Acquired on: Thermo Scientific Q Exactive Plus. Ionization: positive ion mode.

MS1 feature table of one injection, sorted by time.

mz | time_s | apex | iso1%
643.242 | 146 | 4.8e5 | 30
103.054 | 146 | 3.5e6 | -
100.079 | 146 | 1.1e6 | -
215.139 | 148 | 4.2e6 | -
132.102 | 148 | 2.6e6 | -
113.964 | 148 | 1.9e6 | -
186.993 | 150 | 5.6e5 | -
100.072 | 151 | 1.0e6 | -
216.142 | 151 | 5.3e5 | -
91.054 | 154 | 9.0e5 | -
99.512 | 154 | 7.9e5 | -
265.155 | 157 | 1.2e6 | 17
101.073 | 157 | 8.1e5 | -
117.055 | 157 | 5.7e5 | -
408.176 | 157 | 1.9e6 | 23
265.079 | 157 | 1.4e6 | 12
243.098 | 157 | 1.3e6 | 10
120.076 | 157 | 1.0e6 | -
188.070 | 157 | 8.5e5 | -
166.079 | 158 | 1.9e6 | -
166.076 | 158 | 8.5e5 | -
107.049 | 159 | 2.6e6 | -
91.054 | 159 | 1.3e6 | -
99.044 | 159 | 4.7e5 | -
130.966 | 160 | 5.4e5 | -
98.512 | 160 | 2.7e6 | -
166.080 | 160 | 2.4e6 | -
120.076 | 160 | 1.5e6 | 5
105.070 | 161 | 4.7e5 | -
149.060 | 162 | 3.4e6 | 10
107.049 | 162 | 3.1e6 | 7
167.084 | 162 | 1.7e6 | -
98.512 | 162 | 2.9e6 | -
91.054 | 162 | 2.0e6 | 9
331.165 | 162 | 2.0e6 | 17
93.070 | 162 | 7.3e5 | -
118.065 | 162 | 6.4e5 | -
314.109 | 162 | 5.9e5 | 12
95.049 | 162 | 4.8e5 | -
714.234 | 162 | 4.8e5 | 48
